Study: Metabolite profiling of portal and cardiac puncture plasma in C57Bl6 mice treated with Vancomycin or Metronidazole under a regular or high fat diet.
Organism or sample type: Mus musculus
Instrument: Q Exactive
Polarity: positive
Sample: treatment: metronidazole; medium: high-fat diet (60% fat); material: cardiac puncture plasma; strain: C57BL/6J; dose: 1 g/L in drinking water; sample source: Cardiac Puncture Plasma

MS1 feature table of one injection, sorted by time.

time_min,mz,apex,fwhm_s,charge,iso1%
7.59,658.304,4.4e5,4,1,38
7.60,380.188,2.3e6,4,-,-
7.60,402.169,7.7e5,4,1,16
7.60,143.154,3.6e5,14,-,-
7.60,470.157,2.9e5,3,1,21
7.60,142.086,2.4e5,3,-,-
7.61,146.979,2.7e5,13,-,-
7.61,132.101,2.1e6,2,-,-
7.61,260.184,1.3e6,3,-,-
7.61,570.350,8.0e5,9,-,-
7.61,216.984,2.1e5,4,-,-
7.61,642.366,1.7e5,3,-,-
7.62,548.370,6.5e5,4,-,-
7.62,614.335,4.9e5,4,1,33
7.62,381.191,3.7e5,4,-,-
7.62,195.002,3.3e5,4,-,-
7.62,574.380,1.0e6,4,1,34
7.62,173.020,7.3e5,5,1,6
7.62,144.981,4.5e5,13,1,11
7.62,132.101,2.4e6,2,-,-
7.62,130.122,1.0e6,2,1,9
7.62,245.074,4.6e5,16,-,-
7.62,261.187,2.1e5,3,-,-
7.63,549.373,2.2e5,4,-,-
7.63,142.947,1.7e6,3,-,-
7.63,634.304,5.1e5,3,1,28
7.63,195.122,4.9e5,11,1,9
7.63,151.096,2.9e5,11,-,-
7.63,232.916,2.8e5,3,-,-
7.63,88.112,2.2e5,4,-,-
7.63,142.086,2.1e5,2,-,-
7.63,239.147,1.7e5,11,-,-
7.64,162.075,2.4e6,1,-,-
7.64,164.929,1.1e6,3,-,-
7.64,135.101,2.0e5,15,-,-
7.64,128.106,6.3e5,2,1,11
7.64,133.105,1.7e5,5,-,-
7.65,184.072,3.9e5,5,1,6
7.65,612.320,1.8e5,2,1,41
7.65,206.039,1.8e5,3,-,-
7.66,144.065,2.6e5,4,-,-
7.66,560.365,2.6e5,2,1,30
7.66,572.366,4.5e5,3,1,31
7.66,590.355,3.9e5,2,1,36
7.66,571.356,2.5e5,9,-,-
7.66,401.259,2.4e5,3,2,43
7.66,139.122,2.3e5,14,-,-
7.66,650.278,2.2e5,2,1,39
7.66,163.078,1.7e5,3,-,-
7.66,87.044,1.7e5,3,-,-
7.66,128.106,7.6e5,2,-,-
7.66,242.924,6.8e5,2,-,-
7.66,180.903,6.6e5,2,-,-
7.66,173.200,2.2e5,15,-,-
7.67,538.384,2.1e6,3,1,30
7.67,550.384,2.0e6,3,1,32
7.67,124.922,1.3e6,1,-,-
7.67,158.921,9.5e5,2,-,-
7.67,443.270,3.8e5,3,2,61
7.67,628.294,2.6e5,2,1,27
7.67,264.863,2.1e5,2,-,-
7.67,258.898,1.3e6,2,-,-
7.67,196.877,1.1e6,2,-,-
7.67,588.339,7.2e5,3,-,-
7.67,106.950,7.1e5,5,-,-
7.67,189.051,3.1e5,4,-,-
7.67,260.896,1.9e5,3,-,-
7.67,123.927,1.9e5,1,-,-
7.68,280.837,3.5e5,3,-,-
7.68,167.153,2.6e5,14,-,-
7.68,644.269,4.1e5,2,-,-
7.68,342.858,3.5e5,2,-,-
7.68,176.893,3.2e5,5,-,-
7.68,480.342,2.5e5,3,1,29
7.68,364.798,2.4e5,4,-,-
7.68,277.103,2.2e5,3,-,-
7.69,174.895,2.3e6,5,-,-
7.69,576.339,8.8e5,3,1,29
7.69,426.819,3.8e5,5,-,-
7.69,233.077,3.6e5,4,1,16
7.69,510.781,3.0e5,4,-,-
7.69,608.308,2.4e5,3,-,-
7.69,589.342,2.2e5,3,-,-
7.69,380.772,4.0e5,3,-,-
7.69,594.741,1.7e5,4,-,-
7.70,696.672,1.9e5,3,-,-
7.70,442.793,1.3e6,4,1,6
7.70,214.849,5.8e5,4,-,-
7.70,79.989,3.9e5,3,-,-
7.70,360.830,3.9e5,4,-,-
7.70,126.920,3.8e5,3,-,-
7.70,453.734,3.0e5,3,-,-
7.70,464.199,2.7e5,3,2,50
7.70,464.733,2.0e5,3,-,-
7.71,542.729,2.4e6,3,1,7
7.71,374.806,1.9e6,3,1,4
7.71,358.832,1.4e6,4,-,-
7.71,294.841,6.8e5,3,-,-
7.71,690.251,6.1e5,4,-,-
7.71,296.811,5.6e5,4,-,-
7.71,710.647,4.3e5,3,-,-
7.71,610.713,4.0e5,4,-,-
7.71,628.686,3.7e5,3,-,-
7.71,694.673,3.1e5,3,-,-
7.71,462.764,2.6e5,2,-,-
7.71,612.711,2.4e5,3,-,-
7.71,794.608,2.1e5,3,-,-
7.71,166.950,2.0e5,4,-,-
7.71,298.809,1.8e5,3,-,-
7.71,244.047,1.7e5,4,-,-
7.71,526.755,1.1e6,4,1,9
7.71,252.044,9.2e5,5,-,-
7.71,626.688,7.1e5,2,-,-
7.71,712.646,2.9e5,2,-,-
7.71,546.724,2.8e5,2,-,-
7.71,778.634,2.2e5,2,-,-
7.71,780.632,1.7e5,2,-,-
7.71,796.606,2.0e5,2,-,-
7.72,586.324,5.1e5,3,1,38
7.72,207.888,4.7e5,3,-,-
7.72,691.254,2.5e5,3,-,-
7.72,774.210,1.8e5,3,-,-
7.72,730.244,2.1e6,3,1,30
7.72,86.096,1.3e6,2,-,-
7.72,560.290,6.0e5,1,-,-
7.72,643.255,4.4e5,3,-,-
7.72,71.808,1.9e5,3,-,-
7.72,528.379,1.8e5,2,-,-
7.73,726.212,4.7e5,3,1,33
7.73,798.230,1.9e5,3,-,-
7.73,714.269,6.4e5,4,1,34
7.74,642.252,1.4e6,3,-,-
7.74,548.369,7.1e5,4,1,34
7.74,207.206,2.6e5,6,-,-
7.74,630.309,1.4e6,4,1,32
7.74,618.252,8.6e5,3,1,26
7.74,184.072,5.1e5,4,-,-
7.74,279.937,4.3e5,3,-,-
7.74,750.210,3.2e5,3,1,54
7.74,506.356,3.0e5,3,-,-
7.74,702.212,1.9e5,3,-,-
7.74,536.368,1.8e5,4,-,-
7.74,502.325,1.7e5,2,-,-
7.75,86.096,1.7e6,2,1,4
7.75,584.307,9.8e5,4,1,37
7.75,131.090,4.0e5,4,-,-
7.75,347.924,2.1e5,3,-,-
7.75,666.252,1.0e6,3,1,31
7.75,363.897,3.3e5,3,-,-
7.75,345.887,1.7e5,3,-,-
7.75,556.276,2.8e5,4,-,-
7.75,719.334,2.1e5,2,-,-
7.76,261.926,3.2e5,3,-,-
7.76,330.109,3.1e5,3,-,-
7.76,728.227,2.1e5,2,-,-
7.76,734.238,1.8e5,2,-,-
7.76,223.971,7.3e5,3,-,-
7.76,149.063,3.0e5,3,1,15
7.76,158.921,2.7e5,4,-,-
7.76,526.329,1.9e5,1,-,-
7.77,566.318,1.9e6,4,1,29
7.77,644.269,8.8e5,3,1,38
7.77,650.278,4.1e5,4,1,32
7.77,263.963,2.6e5,2,-,-
7.77,102.054,1.3e6,4,1,3
7.77,207.997,3.5e5,3,-,-
7.77,84.044,2.0e5,4,-,-
7.78,180.002,1.2e6,3,-,-
7.78,74.060,7.6e5,4,-,-
7.78,104.070,6.7e5,3,-,-
7.78,245.952,1.9e5,3,-,-
7.78,130.049,8.5e5,4,-,-
7.78,628.294,5.3e5,3,1,29
7.78,130.586,1.8e5,2,-,-
7.79,391.281,2.5e5,35,-,-
7.79,548.309,1.3e6,3,1,31
7.79,282.118,3.1e5,3,-,-
7.79,532.335,3.0e5,3,1,37
7.79,126.136,2.6e5,3,-,-
7.79,532.278,2.5e5,2,-,-
7.80,164.029,2.7e5,3,-,-
7.80,612.320,2.1e5,3,-,-
7.80,150.112,6.4e5,2,-,-
7.80,626.278,5.6e5,3,1,32
7.80,139.122,2.1e5,2,-,-
7.81,130.086,5.3e5,5,-,-
7.81,315.099,1.7e5,3,-,-
7.81,181.961,4.7e5,3,-,-
7.82,128.106,7.3e5,6,-,-
7.82,610.304,2.8e5,6,-,-
7.82,165.987,7.4e5,5,-,-
7.82,246.168,6.3e5,5,-,-
7.82,511.392,1.7e5,4,-,-
7.83,560.289,8.3e5,3,1,32
7.83,150.013,4.0e5,5,-,-
7.83,130.082,2.4e5,5,-,-
7.84,508.337,8.1e5,3,1,35
7.84,510.389,6.9e5,3,-,-
7.84,88.039,5.6e5,4,-,-
7.84,124.999,1.8e5,2,-,-
7.85,479.326,2.6e5,1,-,-
7.85,777.980,2.5e5,4,2,71
7.85,603.282,1.9e5,2,-,-
7.85,502.327,3.0e5,3,-,-
7.85,765.980,2.5e5,2,-,-
7.85,500.348,2.5e5,2,-,-
7.86,124.082,8.4e5,4,-,-
7.86,465.283,4.5e5,5,-,-
7.86,478.327,4.5e5,4,-,-
7.86,602.279,5.4e5,8,-,-
7.86,124.333,1.7e5,3,-,-
7.87,540.362,5.3e5,4,1,30
7.87,599.435,2.5e5,4,-,-
7.87,423.272,1.9e5,3,-,-
7.87,766.482,2.4e5,4,2,74
7.87,540.303,2.3e5,5,-,-
7.87,465.785,2.1e5,2,-,-
7.88,586.305,5.5e5,9,-,-
7.88,509.376,3.7e5,4,-,-
7.89,245.148,2.2e5,3,-,-
7.89,120.101,1.5e6,2,1,8
7.90,508.373,1.2e6,4,-,-
7.90,587.309,1.8e5,8,-,-
7.90,167.153,2.2e5,20,-,-
7.91,105.110,5.0e5,4,-,-
7.91,189.051,1.7e5,19,-,-
7.91,482.321,1.7e6,5,-,-
7.91,90.976,4.2e5,6,-,-
7.92,146.117,3.0e5,4,-,-
7.93,483.325,4.8e5,4,1,17
7.93,532.277,1.8e6,4,1,26
7.93,697.332,1.7e5,4,1,33
7.94,516.303,1.5e6,4,1,28
7.94,90.091,9.4e5,2,1,4
7.94,520.278,5.5e5,3,1,25
7.94,645.320,2.5e5,4,-,-
7.94,584.289,1.7e5,3,1,37
7.94,91.058,9.6e5,1,-,-
7.94,504.303,5.1e5,3,1,28
7.94,627.331,2.8e5,3,1,30
7.95,629.346,8.3e5,4,1,31
7.96,356.075,1.9e6,3,1,10
7.96,149.992,1.9e6,4,1,3
7.96,372.049,6.7e5,3,1,11
7.96,329.007,4.7e5,3,1,10
7.96,522.353,3.9e5,6,-,-
7.96,467.105,3.0e5,2,1,16
7.96,578.133,2.9e5,3,1,19
7.96,758.562,2.5e5,7,1,49
7.96,653.346,2.3e5,4,-,-
7.96,646.120,2.2e5,3,1,23
7.96,689.161,1.8e5,2,1,27
7.96,504.340,1.9e6,3,1,26
7.96,165.966,8.3e5,3,1,5
7.96,245.047,7.3e5,3,1,8
7.96,313.033,7.1e5,3,1,9
7.96,546.350,4.4e5,4,1,33
7.96,562.323,3.7e5,4,-,-
7.96,261.021,3.5e5,3,-,-
7.96,492.306,2.9e5,5,1,26
7.96,535.092,2.3e5,3,1,16
7.96,786.594,2.1e5,8,1,53
7.96,131.081,1.8e5,3,-,-
7.97,520.314,1.1e6,3,1,26
7.97,615.367,5.4e5,3,1,31
7.97,572.326,1.9e5,3,1,35
7.98,601.316,3.1e5,3,1,29
7.98,370.050,3.5e5,6,-,-
7.99,348.068,2.3e6,6,1,11
7.99,202.118,1.6e6,6,-,-
7.99,490.288,1.4e6,3,1,24
7.99,506.262,1.1e6,4,1,23
7.99,512.332,5.4e5,4,1,28
7.99,534.314,3.6e5,2,1,31
7.99,114.091,6.1e5,1,-,-
7.99,118.060,5.4e5,2,-,-
7.99,156.016,3.5e5,3,-,-
7.99,550.288,2.5e5,3,1,31
7.99,474.288,2.5e5,6,2,45
8.01,355.279,6.3e5,4,1,18
8.01,131.117,2.5e5,3,1,9
8.02,487.296,3.0e5,5,2,50
8.02,304.173,3.7e5,4,1,18
8.02,106.086,3.5e5,4,-,-
8.03,143.117,9.8e5,2,1,7
8.03,114.091,1.9e6,3,1,7
8.03,171.185,5.4e5,74,-,-
8.04,133.060,1.1e6,1,-,-
8.04,563.798,2.3e5,4,1,25
8.04,217.103,2.0e5,12,-,-
8.05,270.108,2.3e5,3,1,17
8.05,126.091,6.5e5,4,1,9
8.05,334.257,3.2e5,4,-,-
8.05,254.134,3.2e5,3,1,14
8.05,176.028,2.1e5,4,-,-
8.05,552.808,1.8e5,5,2,60
8.05,530.826,1.8e5,4,1,22
8.06,130.086,1.3e6,1,-,-
8.07,139.122,2.6e5,28,-,-
8.08,171.016,2.3e6,2,1,4
8.08,154.047,4.1e5,2,-,-
8.08,175.118,2.4e5,1,-,-
8.08,541.817,2.4e5,4,1,23
8.08,134.044,2.4e5,9,-,-
8.08,391.121,4.1e5,3,1,20
8.09,177.024,1.3e6,3,1,6
8.09,518.319,9.8e5,4,1,27
8.09,135.976,3.1e5,4,-,-
8.09,208.971,3.0e5,3,-,-
8.09,658.806,2.1e5,3,-,-
8.09,116.034,2.0e5,5,-,-
8.09,354.137,1.8e5,4,1,20
8.09,192.998,8.4e5,3,1,5
8.09,647.314,6.5e5,3,-,-
8.09,625.332,5.2e5,3,2,84
8.09,87.055,3.6e5,4,-,-
8.09,546.350,3.1e5,4,1,26
8.09,633.319,2.8e5,3,2,59
8.09,644.309,1.9e5,3,2,62
8.09,331.058,1.8e5,2,-,-
8.10,120.003,1.1e6,3,-,-
8.10,152.067,3.4e5,2,-,-
8.10,655.301,2.3e5,4,2,68
8.10,636.323,4.8e5,3,2,66
8.10,614.341,2.3e5,4,2,79
8.10,213.037,2.2e5,3,-,-
8.10,174.049,2.0e5,2,-,-
8.10,647.815,4.5e5,3,-,-
8.10,658.304,3.4e5,3,1,25
8.10,175.082,2.1e5,3,-,-
8.12,90.054,1.5e6,4,-,-
8.12,76.075,1.7e6,1,-,-
8.12,427.300,2.6e5,4,-,-
8.12,496.803,1.9e5,10,2,37
8.13,345.137,8.7e5,3,1,16
8.13,173.077,3.2e5,14,-,-
8.14,496.301,4.3e5,10,-,-
8.14,151.096,3.7e5,17,-,-
8.16,151.143,2.4e6,2,1,6
8.16,90.054,7.6e5,7,-,-
8.18,100.075,2.3e5,33,-,-
8.18,509.309,2.1e5,4,-,-
8.19,207.013,1.4e6,5,1,5
8.19,222.987,3.0e5,3,-,-
8.19,168.005,6.4e5,4,-,-
8.19,543.113,2.3e5,5,-,-
8.19,302.157,2.1e5,3,-,-
8.19,248.168,2.1e5,9,-,-
8.19,203.113,6.2e5,2,-,-
8.19,127.049,4.1e5,3,-,-
8.19,102.054,3.1e5,5,-,-
8.20,488.164,8.6e5,4,1,37
8.20,272.206,2.1e5,4,-,-
8.20,526.120,1.9e5,3,-,-
8.20,148.073,2.1e6,4,1,4
8.20,171.075,9.1e5,4,1,15
8.20,244.586,5.7e5,3,2,31
8.20,527.140,5.4e5,6,1,21
8.20,474.286,1.7e5,4,-,-
8.21,337.107,6.9e5,5,-,-
8.21,186.028,2.4e5,5,-,-
8.21,114.066,2.1e5,21,-,-
8.21,101.070,2.2e6,4,1,4
8.21,359.089,6.2e5,7,-,-
8.21,170.055,5.9e5,4,-,-
8.22,290.158,2.7e6,3,1,18
8.22,167.021,1.9e6,5,-,-
8.22,149.080,1.9e6,4,1,3
8.22,219.096,3.3e5,3,-,-
8.22,154.097,2.8e5,4,-,-
8.22,129.065,1.9e5,2,-,-
8.22,695.186,1.8e5,5,-,-
8.22,315.125,1.5e6,5,1,12
8.22,153.034,3.5e5,4,-,-
8.22,103.130,2.6e5,22,-,-
8.22,188.033,2.0e5,2,-,-
8.23,203.138,6.4e5,3,-,-
8.23,375.062,2.9e5,5,-,-
8.23,169.051,3.9e5,2,-,-
8.23,117.067,3.4e5,4,-,-
8.23,231.132,2.5e5,2,-,-
8.24,333.120,2.7e5,3,-,-
8.24,124.086,2.1e5,3,-,-
8.25,81.017,2.9e5,8,-,-
8.26,138.052,5.5e5,2,-,-
8.26,240.100,4.2e5,4,1,16
8.26,160.034,4.1e5,3,-,-
8.26,151.096,4.1e5,10,-,-
8.26,506.204,2.3e5,2,-,-
8.26,247.165,1.1e6,9,-,-
8.26,518.816,3.6e5,4,-,-
8.26,534.313,3.2e5,3,1,30
8.26,276.179,2.8e5,2,1,10
8.26,217.128,2.7e5,2,-,-
8.27,512.332,4.0e5,4,1,28
8.27,180.571,2.3e5,3,2,27
8.27,117.073,2.4e6,1,-,-
8.27,172.058,1.1e6,3,2,19
8.27,382.117,7.3e5,2,1,18
8.28,398.091,1.0e6,3,1,18
